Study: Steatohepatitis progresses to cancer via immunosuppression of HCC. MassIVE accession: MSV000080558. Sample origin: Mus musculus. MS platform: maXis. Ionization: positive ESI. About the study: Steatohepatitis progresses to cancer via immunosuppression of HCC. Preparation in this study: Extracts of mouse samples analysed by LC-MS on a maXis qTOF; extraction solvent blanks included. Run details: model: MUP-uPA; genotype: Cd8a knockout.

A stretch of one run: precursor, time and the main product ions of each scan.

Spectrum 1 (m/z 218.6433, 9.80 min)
ms2 = {86.969: 6, 100.992: 4, 109.104: 5, 131.003: 14, 135.115: 9, 137.018: 6, 137.110: 5, 148.089: 6, 149.015: 28, 165.166: 5, 167.025: 43, 205.804: 6, 207.106: 7, 207.137: 100, 207.858: 6, 207.943: 4, 216.136: 23, 217.107: 22}

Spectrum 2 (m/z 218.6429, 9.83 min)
ms2 = {88.076: 6, 93.072: 6, 95.085: 20, 98.974: 6, 112.990: 6, 131.002: 41, 133.026: 7, 135.075: 10, 135.119: 8, 149.014: 34, 149.137: 11, 163.138: 6, 167.021: 28, 192.113: 9, 207.102: 9, 207.134: 100, 216.153: 10, 217.108: 13}

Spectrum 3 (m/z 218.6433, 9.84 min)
ms2 = {95.077: 7, 97.101: 5, 98.974: 8, 109.103: 8, 111.117: 5, 131.002: 38, 132.004: 6, 147.091: 7, 149.011: 37, 150.015: 9, 151.019: 7, 167.023: 12, 177.119: 10, 198.126: 31, 207.135: 100, 216.136: 7, 217.097: 16}

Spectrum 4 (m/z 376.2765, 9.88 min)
ms2 = {83.085: 6, 95.088: 9, 109.102: 9, 112.033: 5, 121.103: 8, 167.023: 9, 223.049: 6, 244.154: 9, 247.244: 11, 265.252: 39, 266.260: 13, 321.213: 6, 339.225: 33, 339.289: 32, 357.234: 15, 357.300: 17, 358.308: 9, 376.275: 100}

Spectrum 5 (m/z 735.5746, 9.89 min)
ms2 = {125.001: 5, 184.075: 100, 185.078: 7, 376.275: 6, 376.783: 3, 379.283: 76, 380.287: 15, 732.554: 31, 733.557: 15, 735.570: 2}

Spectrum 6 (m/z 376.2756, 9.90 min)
ms2 = {83.086: 17, 85.102: 8, 112.028: 13, 131.002: 12, 244.152: 12, 247.243: 10, 265.257: 29, 266.269: 16, 312.383: 10, 319.764: 8, 329.217: 9, 339.225: 52, 339.289: 33, 357.236: 15, 357.298: 30, 358.327: 10, 374.307: 9, 376.276: 100}

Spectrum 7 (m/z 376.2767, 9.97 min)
ms2 = {112.027: 8, 175.148: 10, 177.164: 7, 240.728: 6, 244.151: 7, 247.238: 10, 256.223: 6, 265.256: 26, 321.210: 10, 332.699: 7, 339.153: 6, 339.221: 19, 339.299: 23, 340.225: 6, 357.237: 19, 357.304: 15, 358.306: 7, 376.275: 100}

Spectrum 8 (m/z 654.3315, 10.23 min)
ms2 = {147.120: 5, 239.048: 4, 260.996: 3, 337.025: 20, 338.029: 4, 393.086: 13, 394.085: 3, 469.127: 4, 525.180: 9, 526.186: 2, 581.243: 47, 582.246: 13, 583.251: 3, 637.305: 100, 638.310: 29, 639.311: 6}

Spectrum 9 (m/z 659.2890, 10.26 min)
ms2 = {145.102: 1, 223.170: 1, 249.153: 1, 299.261: 1, 337.026: 2, 339.285: 3, 347.253: 2, 577.414: 1, 582.245: 1, 583.255: 3, 638.309: 1, 639.312: 5, 655.522: 2, 656.535: 4, 657.418: 1, 657.472: 9, 657.539: 10, 659.290: 100}

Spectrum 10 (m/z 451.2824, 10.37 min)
ms2 = {153.091: 4, 164.157: 4, 179.051: 4, 219.144: 4, 230.159: 4, 237.215: 4, 251.181: 4, 276.208: 4, 343.229: 13, 344.233: 5, 405.341: 6, 429.025: 4, 430.243: 5, 435.347: 4, 436.802: 5, 439.351: 4, 449.311: 7, 451.283: 100}

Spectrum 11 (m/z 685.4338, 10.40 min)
ms2 = {109.096: 5, 151.112: 6, 197.159: 4, 223.137: 6, 293.210: 7, 319.226: 4, 323.261: 12, 331.204: 5, 333.204: 6, 346.170: 6, 493.318: 4, 607.427: 4, 616.695: 5, 665.460: 6, 682.552: 5, 683.416: 5, 683.547: 10, 685.436: 100}

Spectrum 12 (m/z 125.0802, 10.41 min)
ms2 = {102.972: 100, 116.973: 97}

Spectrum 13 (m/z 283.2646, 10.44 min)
ms2 = {81.073: 70, 85.103: 60, 97.101: 95, 114.137: 73, 115.078: 93, 125.099: 60, 135.118: 100, 139.116: 60, 153.129: 75, 163.148: 63, 190.944: 70, 191.173: 68, 214.186: 63, 215.200: 70, 237.228: 83, 247.244: 83, 266.252: 63, 268.307: 70}

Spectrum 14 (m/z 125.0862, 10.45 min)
ms2 = {98.028: 80, 107.011: 100, 120.980: 68}

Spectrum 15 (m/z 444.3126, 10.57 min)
ms2 = {159.122: 24, 163.153: 14, 170.123: 20, 182.120: 13, 193.122: 11, 196.099: 29, 214.108: 27, 245.199: 17, 354.245: 18, 355.245: 22, 363.268: 11, 406.289: 11, 408.289: 20, 426.299: 97, 427.306: 16, 441.355: 21, 442.386: 19, 444.314: 100}

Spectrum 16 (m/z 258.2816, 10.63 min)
ms2 = {95.079: 10, 107.051: 9, 130.996: 4, 136.087: 5, 157.081: 7, 167.027: 6, 172.093: 5, 214.138: 8, 217.131: 3, 224.120: 7, 226.156: 14, 256.272: 8, 258.280: 100}

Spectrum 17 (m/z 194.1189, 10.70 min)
ms2 = {78.980: 5, 123.114: 8, 135.039: 7, 177.145: 10, 179.071: 4, 194.122: 100}

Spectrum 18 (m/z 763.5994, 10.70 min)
ms2 = {125.000: 4, 184.075: 100, 185.078: 14, 186.081: 3, 759.576: 15, 760.579: 28, 761.587: 8, 763.601: 3}

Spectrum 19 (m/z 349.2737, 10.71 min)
ms2 = {81.068: 5, 121.103: 10, 135.114: 6, 139.113: 9, 149.136: 6, 151.115: 13, 157.103: 5, 199.072: 5, 207.172: 11, 223.203: 6, 245.181: 13, 271.233: 6, 305.248: 17, 306.184: 5, 306.245: 7, 331.317: 7, 347.241: 12, 349.271: 100}

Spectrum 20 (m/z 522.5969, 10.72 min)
ms2 = {81.066: 2, 129.110: 2, 159.118: 2, 175.044: 2, 179.158: 2, 218.878: 2, 337.192: 2, 341.173: 2, 406.378: 3, 410.205: 2, 424.189: 2, 439.390: 2, 478.343: 2, 501.381: 2, 510.739: 2, 514.428: 2, 520.365: 4, 522.599: 100}

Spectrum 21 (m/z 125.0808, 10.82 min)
ms2 = {80.049: 26, 84.043: 100, 102.952: 40, 103.977: 27, 116.972: 56}

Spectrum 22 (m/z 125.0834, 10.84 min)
ms2 = {124.001: 6, 124.040: 100, 124.088: 77, 125.043: 28, 125.090: 23}

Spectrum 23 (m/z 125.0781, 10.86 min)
ms2 = {78.032: 49, 80.051: 100, 115.963: 43}

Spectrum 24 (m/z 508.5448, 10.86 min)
ms2 = {85.030: 3, 135.089: 4, 153.069: 3, 208.093: 3, 217.965: 3, 251.211: 3, 256.270: 11, 284.300: 5, 298.311: 3, 307.261: 3, 380.304: 3, 461.354: 3, 505.329: 3, 505.451: 3, 505.488: 3, 505.784: 3, 506.356: 4, 508.550: 100}

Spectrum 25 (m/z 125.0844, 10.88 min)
ms2 = {78.034: 8, 83.050: 8, 84.044: 12, 115.967: 10, 125.083: 100}

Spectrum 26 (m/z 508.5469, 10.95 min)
ms2 = {81.068: 3, 119.087: 3, 147.116: 3, 196.116: 2, 202.161: 5, 256.266: 6, 270.315: 2, 284.295: 10, 285.310: 4, 289.152: 2, 327.346: 5, 375.304: 2, 482.143: 2, 491.337: 3, 493.359: 2, 506.338: 3, 506.386: 3, 508.546: 100}

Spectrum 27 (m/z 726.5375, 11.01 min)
ms2 = {121.102: 4, 184.075: 100, 185.078: 4, 337.274: 4, 339.288: 4, 361.276: 11, 363.289: 7, 364.262: 6, 583.515: 4, 584.527: 4, 585.531: 7, 586.523: 3, 664.453: 4, 685.377: 4, 685.440: 54, 686.439: 22, 724.528: 21, 726.540: 11}

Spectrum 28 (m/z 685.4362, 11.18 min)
ms2 = {89.059: 1, 130.069: 2, 184.075: 3, 223.131: 1, 277.219: 2, 299.252: 2, 313.277: 1, 339.294: 5, 345.241: 1, 497.284: 2, 552.331: 2, 664.451: 2, 665.449: 3, 681.529: 2, 682.545: 6, 683.458: 3, 683.559: 7, 685.436: 100}

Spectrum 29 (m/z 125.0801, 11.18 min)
ms2 = {80.048: 14, 83.060: 18, 84.032: 18, 115.963: 15, 116.973: 30, 125.078: 100}

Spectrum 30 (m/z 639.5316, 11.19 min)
ms2 = {90.055: 4, 99.076: 4, 121.102: 5, 135.116: 7, 149.137: 5, 210.119: 4, 288.201: 6, 331.254: 4, 332.269: 4, 346.239: 6, 352.201: 5, 407.393: 5, 636.490: 10, 637.455: 9, 637.503: 10, 637.544: 11, 637.644: 5, 639.529: 100}

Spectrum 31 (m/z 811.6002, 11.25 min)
ms2 = {86.096: 3, 125.001: 3, 146.984: 10, 184.076: 100, 185.079: 6, 624.504: 3, 627.538: 4, 748.495: 2, 751.526: 3, 807.570: 11, 808.583: 40, 809.589: 18, 811.600: 12}

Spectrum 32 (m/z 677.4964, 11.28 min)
ms2 = {184.075: 47, 221.118: 35, 223.132: 62, 249.147: 41, 251.130: 28, 262.155: 30, 279.159: 29, 309.171: 30, 379.243: 25, 383.144: 25, 439.202: 33, 495.267: 26, 538.517: 44, 607.392: 40, 663.456: 100, 675.479: 68, 675.538: 31, 677.496: 50}

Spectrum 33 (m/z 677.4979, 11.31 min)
ms2 = {184.075: 30, 195.100: 38, 209.118: 29, 223.132: 58, 235.133: 31, 249.146: 39, 262.157: 33, 379.247: 49, 380.250: 34, 495.267: 59, 538.519: 52, 551.327: 42, 607.389: 48, 663.460: 100, 664.460: 35, 674.527: 39, 675.478: 91, 677.494: 99}

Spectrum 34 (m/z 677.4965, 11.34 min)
ms2 = {184.076: 33, 221.115: 40, 223.132: 32, 235.133: 27, 249.151: 33, 309.169: 26, 379.245: 46, 439.201: 29, 495.263: 27, 538.524: 71, 539.518: 23, 551.330: 40, 607.390: 40, 663.454: 91, 664.464: 24, 674.537: 28, 675.474: 53, 677.496: 100}

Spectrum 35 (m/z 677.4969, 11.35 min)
ms2 = {195.103: 30, 209.116: 31, 221.116: 58, 223.134: 64, 235.133: 39, 249.147: 53, 309.175: 25, 347.254: 27, 379.247: 42, 495.268: 46, 538.520: 67, 551.334: 31, 607.398: 33, 663.453: 94, 664.460: 42, 674.479: 30, 675.488: 63, 677.499: 100}

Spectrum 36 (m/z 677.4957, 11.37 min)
ms2 = {184.076: 36, 221.118: 30, 223.134: 69, 249.149: 55, 262.157: 28, 279.156: 41, 309.161: 26, 379.250: 47, 439.203: 29, 495.263: 52, 538.524: 72, 539.532: 37, 551.328: 58, 663.453: 88, 664.457: 46, 674.470: 33, 675.488: 59, 677.494: 100}

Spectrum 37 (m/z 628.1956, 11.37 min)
ms2 = {167.058: 13, 207.105: 16, 223.065: 52, 225.046: 45, 267.004: 16, 285.014: 49, 286.011: 25, 299.061: 46, 300.065: 13, 355.068: 71, 356.067: 26, 357.067: 22, 359.030: 22, 371.104: 100, 372.106: 43, 373.102: 26, 429.092: 22, 445.121: 22}

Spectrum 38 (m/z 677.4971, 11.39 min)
ms2 = {207.100: 41, 221.118: 44, 223.133: 48, 235.133: 41, 249.150: 42, 262.156: 28, 279.162: 25, 309.173: 47, 379.251: 24, 439.208: 26, 495.265: 47, 538.516: 46, 551.326: 44, 607.389: 34, 663.449: 100, 664.464: 31, 675.472: 52, 677.489: 71}

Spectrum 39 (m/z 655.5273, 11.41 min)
ms2 = {83.085: 3, 119.090: 4, 149.099: 4, 173.119: 4, 209.158: 4, 217.149: 3, 263.241: 3, 277.219: 8, 278.223: 3, 293.205: 3, 418.292: 3, 573.514: 3, 618.554: 5, 635.506: 6, 652.505: 3, 653.438: 8, 653.518: 7, 655.529: 100}

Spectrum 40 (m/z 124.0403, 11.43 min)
ms2 = {84.044: 3, 124.040: 100}

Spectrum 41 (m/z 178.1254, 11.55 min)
ms2 = {80.048: 9, 104.884: 14, 137.084: 14, 149.108: 8, 178.125: 100}

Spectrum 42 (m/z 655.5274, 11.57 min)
ms2 = {121.102: 4, 136.125: 3, 179.183: 4, 213.159: 3, 307.258: 6, 309.283: 8, 310.308: 3, 314.292: 3, 346.249: 3, 348.266: 3, 433.333: 4, 447.452: 3, 617.556: 8, 618.547: 6, 636.556: 3, 637.179: 3, 653.513: 11, 655.529: 100}

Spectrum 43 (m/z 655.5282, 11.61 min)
ms2 = {119.085: 3, 149.134: 3, 203.181: 3, 226.178: 3, 245.213: 4, 280.234: 3, 309.279: 5, 343.284: 4, 419.385: 3, 571.504: 3, 573.525: 3, 617.542: 7, 618.558: 6, 635.554: 3, 652.469: 4, 653.370: 3, 653.512: 6, 655.531: 100}

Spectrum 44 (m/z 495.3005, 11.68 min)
ms2 = {125.102: 2, 147.115: 2, 176.075: 3, 189.093: 3, 287.091: 3, 293.212: 3, 313.147: 3, 317.176: 2, 329.689: 3, 383.149: 3, 438.480: 3, 465.828: 4, 475.360: 3, 478.531: 4, 493.333: 3, 493.387: 6, 493.555: 3, 495.301: 100}

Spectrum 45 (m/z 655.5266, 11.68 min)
ms2 = {117.073: 3, 135.117: 3, 223.123: 3, 289.181: 3, 293.207: 3, 309.287: 4, 346.257: 3, 349.278: 3, 505.453: 3, 571.502: 3, 617.557: 8, 618.550: 7, 619.508: 3, 619.576: 4, 653.506: 10, 653.561: 3, 653.660: 3, 655.529: 100}

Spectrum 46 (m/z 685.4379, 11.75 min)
ms2 = {137.107: 3, 149.132: 3, 175.135: 6, 184.073: 9, 225.153: 3, 254.109: 3, 279.236: 3, 311.267: 3, 339.299: 4, 384.144: 3, 643.295: 6, 646.423: 3, 682.435: 3, 682.546: 13, 682.650: 3, 683.491: 7, 683.554: 16, 685.435: 100}

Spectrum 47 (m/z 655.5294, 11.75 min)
ms2 = {147.121: 2, 163.154: 3, 193.128: 3, 263.236: 2, 264.248: 3, 293.216: 2, 307.267: 3, 309.279: 5, 346.250: 3, 454.406: 2, 571.508: 3, 617.555: 11, 618.551: 5, 619.547: 4, 634.534: 2, 653.403: 2, 653.522: 8, 655.526: 100}

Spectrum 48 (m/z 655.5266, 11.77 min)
ms2 = {177.120: 3, 179.110: 4, 184.128: 2, 217.149: 3, 226.189: 4, 263.238: 3, 291.272: 3, 309.283: 3, 346.250: 3, 571.515: 4, 617.472: 3, 617.558: 8, 618.550: 3, 619.566: 3, 652.547: 3, 652.657: 3, 653.515: 8, 655.528: 100}

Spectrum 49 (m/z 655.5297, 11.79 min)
ms2 = {79.055: 5, 135.086: 5, 159.117: 4, 195.102: 4, 205.161: 3, 239.201: 3, 263.237: 3, 293.211: 4, 309.281: 3, 489.447: 3, 571.509: 4, 617.552: 11, 618.493: 3, 618.549: 3, 638.482: 3, 653.505: 13, 653.551: 4, 655.526: 100}

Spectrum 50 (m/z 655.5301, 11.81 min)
ms2 = {135.119: 3, 194.100: 4, 245.230: 4, 263.244: 3, 285.236: 3, 295.202: 5, 304.174: 3, 309.282: 4, 391.375: 3, 417.199: 3, 571.497: 3, 617.547: 8, 618.558: 6, 643.331: 3, 652.451: 3, 652.540: 5, 653.519: 10, 655.527: 100}

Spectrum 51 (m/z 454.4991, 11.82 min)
ms2 = {85.098: 3, 123.116: 3, 145.020: 2, 202.215: 2, 203.179: 3, 254.285: 5, 256.261: 4, 257.235: 3, 257.269: 5, 282.320: 4, 284.301: 5, 313.278: 4, 337.178: 5, 435.118: 3, 436.482: 3, 437.489: 3, 452.485: 100, 454.500: 84}

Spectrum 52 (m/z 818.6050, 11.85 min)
ms2 = {125.001: 3, 184.075: 100, 185.078: 5, 814.630: 15, 814.694: 3, 815.633: 8, 816.646: 5, 818.599: 17}

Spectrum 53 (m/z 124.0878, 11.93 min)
ms2 = {123.055: 3, 123.093: 10, 124.041: 68, 124.089: 100}

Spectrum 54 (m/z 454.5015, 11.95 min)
ms2 = {172.042: 2, 173.121: 2, 198.228: 3, 200.172: 2, 200.206: 5, 202.210: 3, 228.228: 3, 229.236: 5, 243.067: 3, 252.269: 2, 254.287: 5, 258.277: 3, 294.228: 2, 354.121: 2, 394.423: 3, 436.494: 6, 452.484: 93, 454.501: 100}

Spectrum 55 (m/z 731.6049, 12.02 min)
ms2 = {125.000: 2, 184.075: 100, 185.079: 4, 339.289: 2, 731.608: 32}

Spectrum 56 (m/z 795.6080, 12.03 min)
ms2 = {125.002: 4, 184.076: 100, 185.079: 7, 792.585: 6, 793.595: 2, 795.610: 11}

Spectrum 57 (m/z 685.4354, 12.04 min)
ms2 = {115.076: 3, 117.092: 3, 139.090: 3, 175.137: 2, 184.074: 5, 297.242: 3, 300.292: 2, 346.250: 2, 466.690: 2, 496.269: 3, 529.446: 2, 553.335: 3, 681.535: 3, 682.463: 2, 682.538: 9, 683.472: 7, 683.555: 11, 685.440: 100}

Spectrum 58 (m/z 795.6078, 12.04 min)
ms2 = {125.001: 4, 184.075: 100, 185.079: 8, 791.619: 3, 792.596: 4, 793.591: 3, 795.608: 14}

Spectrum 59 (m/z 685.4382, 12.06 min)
ms2 = {95.085: 2, 99.081: 3, 117.091: 4, 157.128: 3, 184.076: 6, 233.181: 3, 339.290: 4, 345.244: 3, 347.261: 4, 440.200: 3, 608.417: 2, 664.461: 6, 665.467: 3, 681.543: 4, 682.547: 17, 683.485: 8, 683.547: 13, 685.438: 100}

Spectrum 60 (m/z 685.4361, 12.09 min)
ms2 = {87.044: 3, 117.091: 2, 132.093: 2, 184.074: 4, 291.216: 3, 307.270: 2, 339.291: 2, 383.135: 3, 497.273: 2, 599.433: 2, 613.507: 2, 665.461: 5, 666.478: 3, 681.551: 3, 682.556: 6, 683.480: 8, 683.559: 12, 685.436: 100}

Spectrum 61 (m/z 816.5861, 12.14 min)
ms2 = {86.096: 2, 124.999: 2, 146.983: 4, 184.075: 100, 185.079: 8, 186.080: 2, 611.540: 3, 757.515: 6, 758.517: 4, 812.616: 8, 813.681: 7, 814.632: 13, 816.589: 15}

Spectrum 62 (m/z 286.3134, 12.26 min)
ms2 = {85.099: 6, 99.117: 6, 150.104: 10, 185.107: 6, 222.865: 5, 232.864: 12, 257.252: 6, 275.255: 8, 286.312: 100}

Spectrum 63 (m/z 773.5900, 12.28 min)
ms2 = {125.001: 2, 184.076: 100, 185.078: 8, 628.534: 3, 629.549: 4, 769.588: 9, 770.595: 6, 773.588: 12}

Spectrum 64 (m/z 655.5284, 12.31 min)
ms2 = {149.131: 1, 247.130: 5, 275.165: 2, 279.236: 2, 289.170: 2, 309.287: 2, 317.283: 2, 318.225: 2, 346.251: 2, 347.252: 2, 348.308: 2, 472.376: 2, 617.552: 5, 618.546: 2, 619.558: 2, 652.528: 2, 653.513: 5, 655.528: 100}

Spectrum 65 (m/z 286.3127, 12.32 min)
ms2 = {115.965: 8, 117.091: 6, 176.110: 6, 223.129: 9, 228.908: 7, 233.914: 6, 261.898: 4, 265.046: 9, 279.907: 7, 284.299: 6, 286.311: 100}

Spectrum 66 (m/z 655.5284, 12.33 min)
ms2 = {175.130: 1, 247.132: 3, 249.142: 1, 275.159: 2, 279.231: 3, 291.165: 2, 307.262: 1, 309.280: 2, 345.241: 2, 346.250: 2, 363.254: 2, 571.508: 1, 617.552: 3, 618.550: 2, 619.547: 2, 635.544: 2, 653.511: 6, 655.527: 100}

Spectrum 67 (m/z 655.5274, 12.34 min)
ms2 = {223.132: 1, 247.134: 2, 249.151: 2, 275.163: 3, 276.164: 1, 295.231: 2, 307.267: 2, 309.281: 2, 345.244: 2, 346.247: 2, 347.250: 2, 363.252: 3, 617.557: 6, 618.551: 3, 653.438: 2, 653.465: 1, 653.512: 5, 655.526: 100}

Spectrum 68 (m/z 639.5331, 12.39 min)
ms2 = {239.140: 3, 245.221: 4, 261.122: 3, 278.240: 3, 323.200: 3, 329.244: 7, 330.252: 10, 522.537: 3, 539.467: 4, 572.545: 3, 618.573: 4, 619.545: 3, 635.494: 3, 636.415: 5, 636.514: 45, 637.426: 3, 637.518: 23, 639.536: 100}

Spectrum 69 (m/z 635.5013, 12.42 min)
ms2 = {101.070: 9, 107.050: 9, 189.134: 10, 192.103: 9, 214.162: 10, 325.279: 11, 328.238: 33, 329.251: 13, 330.253: 17, 335.310: 10, 418.366: 10, 419.396: 12, 572.528: 21, 619.423: 10, 632.506: 15, 633.449: 13, 633.537: 44, 635.507: 100}

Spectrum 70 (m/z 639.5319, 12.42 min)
ms2 = {233.112: 4, 308.248: 3, 309.280: 4, 332.271: 3, 364.277: 3, 375.337: 4, 561.406: 4, 572.535: 4, 573.531: 5, 618.549: 5, 619.548: 3, 635.499: 3, 636.368: 4, 636.500: 35, 636.532: 34, 637.427: 5, 637.528: 17, 639.532: 100}

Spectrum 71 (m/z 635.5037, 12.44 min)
ms2 = {90.057: 5, 99.081: 6, 149.134: 9, 155.107: 7, 245.228: 8, 309.287: 7, 328.244: 15, 329.234: 6, 330.255: 12, 419.390: 5, 574.545: 7, 615.537: 10, 617.541: 11, 618.467: 6, 632.509: 10, 633.456: 13, 633.539: 13, 635.504: 100}

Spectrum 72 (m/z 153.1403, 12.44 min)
ms2 = {152.104: 9, 152.129: 5, 153.079: 13, 153.115: 16, 153.139: 100}

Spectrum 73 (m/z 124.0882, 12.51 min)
ms2 = {96.043: 1, 124.088: 100}

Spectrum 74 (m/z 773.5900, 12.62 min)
ms2 = {124.999: 2, 184.075: 100, 185.079: 7, 629.551: 4, 630.552: 3, 769.591: 3, 770.607: 15, 771.610: 6, 773.593: 9}
